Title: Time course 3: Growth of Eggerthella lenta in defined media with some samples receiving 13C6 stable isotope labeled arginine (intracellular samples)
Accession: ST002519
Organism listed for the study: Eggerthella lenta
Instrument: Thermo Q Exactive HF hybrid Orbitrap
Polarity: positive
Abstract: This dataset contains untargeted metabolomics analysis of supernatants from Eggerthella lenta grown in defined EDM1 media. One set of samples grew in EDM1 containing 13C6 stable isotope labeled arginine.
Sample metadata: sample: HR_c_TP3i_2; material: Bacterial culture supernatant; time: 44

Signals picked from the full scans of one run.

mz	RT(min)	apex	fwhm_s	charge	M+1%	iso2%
143.9629	4.91	1.4e5	58	-	-	-
144.0809	4.91	1.0e5	4	-	-	-
213.9749	4.91	5.8e4	11	-	-	-
190.9788	4.91	4.4e4	6	-	-	-
99.0918	4.92	4.6e5	4	-	-	-
219.0481	4.92	5.5e4	30	-	-	-
227.2197	4.92	5.3e4	2	-	-	-
336.8029	4.92	4.3e4	10	-	-	-
198.1739	4.93	5.8e4	6	-	-	-
213.9686	4.93	3.9e4	4	-	-	-
102.0914	4.94	3.2e5	6	-	-	-
99.0138	4.95	1.2e5	7	-	-	-
163.9907	4.95	1.2e5	41	-	-	-
649.4013	4.95	7.1e4	3	-	-	-
200.0741	4.95	4.9e4	6	-	-	-
176.9600	4.95	4.2e4	5	-	-	-
184.5399	4.96	7.0e4	21	-	-	-
658.4067	4.96	6.5e4	4	-	-	-
214.1425	4.96	1.2e5	7	-	-	-
419.3159	4.96	1.1e5	15	-	-	-
197.1677	4.96	9.7e4	14	-	-	-
60.0575	4.96	8.4e4	3	-	-	-
313.1948	4.96	8.0e4	2	-	-	-
182.1175	4.96	6.7e4	3	-	-	-
214.0567	4.96	6.5e4	7	-	-	-
140.9668	4.96	5.7e4	10	-	-	-
269.2227	4.96	5.7e4	7	-	-	-
194.1181	4.96	5.0e4	119	-	-	-
300.2021	4.96	4.9e4	51	-	-	-
658.2063	4.96	4.5e4	6	-	-	-
114.0915	4.97	4.3e5	175	1	10	-
214.0335	4.97	3.0e5	5	-	-	-
100.9321	4.97	2.8e5	25	-	-	-
196.1792	4.97	2.1e5	32	-	-	-
154.9904	4.97	2.1e5	73	-	-	-
182.9950	4.97	2.0e5	27	-	-	-
213.2130	4.97	1.3e5	15	-	-	-
215.1045	4.97	1.2e5	14	-	-	-
215.1037	4.97	1.0e5	7	-	-	-
198.1962	4.97	9.9e4	11	-	-	-
146.0813	4.97	9.6e4	75	-	-	-
141.9278	4.97	9.1e4	9	-	-	-
196.1205	4.97	7.7e4	6	-	-	-
182.9411	4.97	7.6e4	6	-	-	-
389.5887	4.97	6.3e4	5	-	-	-
103.1311	4.97	5.6e4	10	-	-	-
110.0601	4.97	4.7e4	6	-	-	-
193.1695	4.97	4.7e4	10	-	-	-
80.0496	4.97	4.5e4	26	-	-	-
128.0820	4.97	4.5e4	58	-	-	-
144.9884	4.97	4.0e4	5	-	-	-
134.1177	4.99	5.1e5	10	1	9	-
303.1740	4.99	2.1e5	14	-	-	-
183.9848	4.99	1.2e5	20	-	-	-
175.1192	4.99	9.9e4	59	-	-	-
214.1190	4.99	8.3e4	5	-	-	-
121.0762	4.99	7.6e4	4	-	-	-
141.9912	4.99	7.5e4	3	-	-	-
684.8233	4.99	6.2e4	8	-	-	-
540.3306	4.99	6.1e4	18	-	-	-
122.9641	4.99	5.9e4	39	-	-	-
209.0922	4.99	5.5e4	11	-	-	-
234.1151	4.99	4.4e4	16	-	-	-
195.9936	4.99	4.4e4	14	-	-	-
182.9977	4.99	7.9e4	12	-	-	-
125.0904	4.99	7.5e4	31	-	-	-
583.3771	4.99	6.2e4	7	2	68	-
667.2134	4.99	5.9e4	5	-	-	-
651.6802	4.99	4.4e4	42	-	-	-
87.0442	4.99	4.1e4	7	-	-	-
343.2956	5.00	2.8e5	6	1	17	-
197.1675	5.00	9.8e4	17	-	-	-
109.0225	5.00	8.3e4	8	-	-	-
110.5218	5.00	8.2e4	34	-	-	-
606.8713	5.00	4.7e4	13	-	-	-
184.1446	5.00	4.5e4	6	-	-	-
214.1332	5.00	4.3e4	11	-	-	-
72.0809	5.02	6.9e5	8	-	-	-
73.0762	5.02	3.0e5	102	-	-	-
129.1023	5.02	1.3e5	184	-	-	-
60.0575	5.02	9.6e4	3	-	-	-
405.8244	5.02	9.1e4	38	-	-	-
213.2076	5.02	8.0e4	9	-	-	-
693.6298	5.02	4.6e4	6	-	-	-
100.5101	5.02	3.9e4	14	-	-	-
214.1472	5.02	3.0e5	19	-	-	-
214.0290	5.02	2.4e5	2	-	-	-
142.0040	5.02	1.8e5	122	-	-	-
60.0810	5.02	1.8e5	5	-	-	-
145.0973	5.02	1.2e5	54	-	-	-
584.3566	5.02	7.3e4	13	-	-	-
214.1285	5.02	6.9e4	15	-	-	-
183.0315	5.02	6.4e4	10	-	-	-
276.8972	5.02	5.2e4	31	-	-	-
112.0758	5.02	5.1e4	14	-	-	-
176.9598	5.02	4.6e4	7	-	-	-
99.0116	5.02	4.1e4	6	-	-	-
182.9759	5.03	1.8e5	11	-	-	-
61.0109	5.03	1.1e5	4	-	-	-
214.9772	5.03	7.6e4	9	-	-	-
277.8603	5.03	6.9e4	28	-	-	-
217.0981	5.03	6.8e4	118	-	-	-
121.0397	5.03	5.3e4	30	-	-	-
126.1109	5.04	4.3e4	30	-	-	-
183.0008	5.05	4.9e4	4	-	-	-
214.1392	5.05	4.1e4	3	-	-	-
214.1509	5.06	1.4e5	3	-	-	-
99.0138	5.06	1.3e5	5	-	-	-
130.0976	5.06	1.2e5	4	-	-	-
198.1952	5.06	8.0e4	9	-	-	-
218.1746	5.06	7.9e4	4	-	-	-
562.3435	5.06	6.9e4	10	2	48	-
158.0347	5.06	4.3e4	9	-	-	-
334.2226	5.07	6.7e5	3	1	21	-
72.9372	5.07	6.3e5	22	-	-	-
77.0389	5.07	6.1e5	14	-	-	-
134.1111	5.07	2.9e5	4	-	-	-
113.1636	5.07	2.5e5	4	-	-	-
97.5144	5.07	1.4e5	31	-	-	-
215.1042	5.07	1.1e5	17	-	-	-
224.9885	5.07	6.2e4	29	-	-	-
165.1138	5.07	4.8e4	21	-	-	-
214.0704	5.08	3.4e5	15	-	-	-
693.4280	5.08	1.3e5	4	-	-	-
87.0041	5.08	1.2e5	18	-	-	-
292.2117	5.08	6.7e4	4	-	-	-
223.0542	5.08	4.3e4	5	-	-	-
595.8710	5.08	4.0e4	2	-	-	-
143.9592	5.09	4.1e5	6	-	-	-
198.1768	5.09	2.2e5	3	-	-	-
606.3694	5.09	6.4e4	14	-	-	-
214.1457	5.10	3.0e5	6	-	-	-
99.0138	5.10	1.1e5	3	-	-	-
196.1530	5.10	7.0e4	7	-	-	-
632.2263	5.10	5.4e4	8	-	-	-
105.1041	5.11	5.1e4	3	-	-	-
628.3828	5.12	7.6e4	13	-	-	-
112.0870	5.12	3.9e4	6	-	-	-
74.1001	5.13	6.1e4	8	-	-	-
78.0423	5.13	5.9e4	48	-	-	-
182.9982	5.13	5.6e4	8	-	-	-
304.1766	5.13	4.4e4	15	-	-	-
89.5068	5.15	3.2e5	47	-	-	-
83.0604	5.15	1.5e5	87	-	-	-
99.0138	5.16	1.3e5	4	-	-	-
196.1185	5.16	6.6e4	13	-	-	-
214.1502	5.16	2.4e5	5	-	-	-
60.0576	5.16	1.2e5	9	-	-	-
200.1641	5.16	5.0e4	44	-	-	-
177.9800	5.16	4.9e4	16	-	-	-
183.0329	5.16	4.3e4	6	-	-	-
226.1924	5.16	4.1e4	8	-	-	-
182.9777	5.18	1.0e5	8	-	-	-
628.8848	5.18	4.7e4	14	-	-	-
177.1235	5.19	7.2e4	4	-	-	-
214.0565	5.19	7.0e4	8	-	-	-
75.1003	5.19	6.3e5	4	-	-	-
214.1090	5.19	3.9e5	5	-	-	-
73.0649	5.19	2.8e5	51	-	-	-
214.0670	5.19	2.2e5	5	-	-	-
196.1560	5.19	9.1e4	9	-	-	-
214.1231	5.19	8.6e4	14	-	-	-
98.0137	5.19	8.5e4	24	-	-	-
196.1868	5.19	7.5e4	4	-	-	-
182.9992	5.19	5.0e4	19	-	-	-
112.9669	5.19	4.3e4	37	-	-	-
77.0390	5.20	5.8e5	5	-	-	-
143.9592	5.20	3.7e5	12	-	-	-
198.1951	5.20	8.1e4	25	-	-	-
214.1280	5.20	7.0e4	9	-	-	-
74.1087	5.20	6.4e4	7	-	-	-
157.0973	5.20	4.6e4	23	-	-	-
435.8200	5.20	4.2e4	7	-	-	-
214.0310	5.21	3.0e5	10	-	-	-
99.0918	5.21	1.8e5	5	-	-	-
650.3960	5.21	6.2e4	16	-	-	-
214.1321	5.21	5.8e4	5	-	-	-
632.3924	5.21	5.0e4	7	-	-	-
241.2282	5.21	4.8e4	20	-	-	-
77.9989	5.22	7.0e4	24	-	-	-
234.1153	5.22	5.2e4	13	-	-	-
336.8029	5.22	4.4e4	21	-	-	-
214.1473	5.23	3.1e5	8	-	-	-
99.0138	5.23	1.1e5	5	-	-	-
101.0962	5.23	6.6e4	41	-	-	-
672.4090	5.23	6.1e4	16	2	76	-
214.2109	5.23	5.0e4	12	-	-	-
124.0759	5.23	4.4e4	8	-	-	-
196.1911	5.23	4.3e4	5	-	-	-
77.0389	5.24	5.9e5	3	-	-	-
214.0705	5.24	2.8e5	11	-	-	-
215.1043	5.24	1.2e5	23	-	-	-
213.2079	5.24	8.3e4	5	-	-	-
196.1519	5.24	5.8e4	5	-	-	-
224.9885	5.24	4.3e4	6	-	-	-
214.9771	5.25	8.4e4	11	-	-	-
218.0911	5.25	4.8e4	103	-	-	-
276.1267	5.26	6.9e4	8	-	-	-
228.2324	5.27	5.3e4	11	-	-	-
77.0389	5.28	5.7e5	2	-	-	-
